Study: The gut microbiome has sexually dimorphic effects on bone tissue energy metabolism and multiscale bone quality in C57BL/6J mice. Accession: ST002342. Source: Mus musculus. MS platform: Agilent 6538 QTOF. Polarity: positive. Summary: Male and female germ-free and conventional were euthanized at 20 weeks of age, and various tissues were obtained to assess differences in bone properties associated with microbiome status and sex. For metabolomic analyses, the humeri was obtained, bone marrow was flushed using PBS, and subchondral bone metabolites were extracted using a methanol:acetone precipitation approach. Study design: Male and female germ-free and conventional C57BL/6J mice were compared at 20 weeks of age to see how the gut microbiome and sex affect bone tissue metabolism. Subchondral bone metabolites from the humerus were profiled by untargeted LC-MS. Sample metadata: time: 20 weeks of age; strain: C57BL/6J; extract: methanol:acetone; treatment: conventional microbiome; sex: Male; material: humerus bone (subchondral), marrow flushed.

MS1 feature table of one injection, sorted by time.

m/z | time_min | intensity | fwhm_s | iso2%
873.457 | 5.18 | 3.6e3 | 5 | -
880.496 | 5.18 | 2.5e3 | 20 | -
310.052 | 5.20 | 6.3e3 | 26 | -
452.158 | 5.20 | 6.1e3 | 30 | -
566.218 | 5.20 | 5.9e3 | 11 | -
154.021 | 5.20 | 3.5e3 | 7 | -
176.002 | 5.22 | 5.7e3 | 12 | -
808.503 | 5.22 | 4.1e3 | 19 | -
365.273 | 5.22 | 3.7e3 | 7 | -
835.515 | 5.22 | 2.3e3 | 8 | -
343.287 | 5.25 | 5.7e3 | 11 | -
102.951 | 5.25 | 4.7e3 | 40 | -
530.279 | 5.25 | 4.4e3 | 10 | -
207.962 | 5.25 | 3.5e3 | 8 | -
381.243 | 5.25 | 3.3e3 | 7 | -
101.962 | 5.27 | 4.6e3 | 30 | -
132.099 | 5.27 | 4.5e3 | 23 | -
287.902 | 5.27 | 3.5e3 | 5 | -
397.250 | 5.27 | 2.3e3 | 7 | -
124.481 | 5.27 | 2.2e3 | 8 | -
523.262 | 5.29 | 4.8e3 | 7 | -
199.985 | 5.29 | 4.1e3 | 48 | -
839.550 | 5.29 | 3.4e3 | 18 | -
240.235 | 5.29 | 3.3e3 | 16 | -
113.935 | 5.29 | 2.9e3 | 18 | -
217.097 | 5.29 | 2.5e3 | 19 | -
296.044 | 5.31 | 7.0e3 | 20 | -
111.940 | 5.31 | 6.0e3 | 35 | -
764.443 | 5.31 | 3.9e3 | 8 | -
810.512 | 5.31 | 3.6e3 | 20 | -
299.121 | 5.31 | 3.3e3 | 15 | -
126.961 | 5.34 | 7.6e3 | 31 | -
788.534 | 5.36 | 7.5e3 | 25 | -
439.243 | 5.36 | 5.0e3 | 5 | -
137.917 | 5.36 | 4.7e3 | 33 | -
900.560 | 5.36 | 4.4e3 | 8 | -
124.365 | 5.36 | 2.4e3 | 7 | -
447.761 | 5.38 | 6.0e3 | 7 | -
145.103 | 5.38 | 3.8e3 | 15 | -
872.531 | 5.38 | 3.1e3 | 5 | -
298.040 | 5.38 | 3.1e3 | 14 | -
790.547 | 5.41 | 4.2e3 | 27 | -
177.019 | 5.43 | 7.1e3 | 27 | -
122.903 | 5.43 | 6.4e3 | 40 | -
169.055 | 5.43 | 3.8e3 | 14 | -
159.003 | 5.43 | 3.6e3 | 12 | -
120.086 | 5.45 | 4.5e3 | 12 | -
371.038 | 5.45 | 3.0e3 | 8 | -
166.079 | 5.45 | 2.8e3 | 11 | -
320.905 | 5.45 | 2.6e3 | 12 | -
260.948 | 5.47 | 4.6e3 | 16 | -
120.097 | 5.47 | 4.2e3 | 20 | -
359.084 | 5.47 | 3.3e3 | 10 | -
545.279 | 5.50 | 4.2e3 | 5 | -
262.946 | 5.50 | 3.7e3 | 12 | -
318.908 | 5.50 | 2.5e3 | 10 | -
118.173 | 5.52 | 2.7e3 | 11 | -
462.286 | 5.59 | 4.2e3 | 10 | -
132.063 | 5.59 | 2.5e3 | 7 | -
480.735 | 5.61 | 7.7e3 | 8 | -
469.772 | 5.61 | 6.6e3 | 7 | -
937.487 | 5.61 | 5.8e3 | 8 | -
483.790 | 5.61 | 5.7e3 | 5 | -
461.263 | 5.61 | 4.6e3 | 8 | -
361.269 | 5.61 | 4.2e3 | 10 | -
916.553 | 5.61 | 3.1e3 | 5 | -
460.270 | 5.63 | 5.4e3 | 11 | -
564.242 | 5.63 | 4.1e3 | 10 | -
546.246 | 5.63 | 2.9e3 | 8 | -
618.178 | 5.63 | 2.2e3 | 7 | -
530.319 | 5.65 | 6.1e3 | 12 | -
240.095 | 5.65 | 4.1e3 | 11 | -
339.284 | 5.68 | 3.4e3 | 7 | -
114.088 | 5.68 | 3.3e3 | 16 | -
112.891 | 5.72 | 3.6e3 | 7 | -
313.269 | 5.72 | 3.2e3 | 8 | -
500.267 | 5.75 | 7.4e3 | 11 | -
452.269 | 5.75 | 2.6e3 | 5 | -
192.097 | 5.79 | 7.5e3 | 11 | -
138.150 | 5.79 | 2.0e3 | 8 | -
965.539 | 5.84 | 8.0e3 | 8 | -
933.532 | 5.84 | 3.7e3 | 11 | -
651.526 | 5.84 | 3.6e3 | 8 | -
214.003 | 5.84 | 2.6e3 | 7 | -
887.551 | 5.86 | 7.4e3 | 11 | -
137.962 | 5.86 | 5.9e3 | 56 | -
931.514 | 5.86 | 4.5e3 | 11 | -
483.270 | 5.86 | 4.5e3 | 5 | -
506.306 | 5.86 | 4.4e3 | 10 | -
112.895 | 5.86 | 2.9e3 | 10 | -
107.965 | 5.86 | 2.7e3 | 11 | -
907.517 | 5.86 | 2.6e3 | 7 | -
220.064 | 5.88 | 8.3e3 | 12 | -
900.539 | 5.88 | 7.0e3 | 7 | -
310.016 | 5.88 | 3.9e3 | 11 | -
453.164 | 5.88 | 3.2e3 | 11 | -
885.535 | 5.90 | 2.6e3 | 5 | -
449.138 | 5.93 | 8.3e3 | 11 | -
489.113 | 5.95 | 4.6e3 | 10 | -
395.097 | 5.97 | 7.5e3 | 14 | -
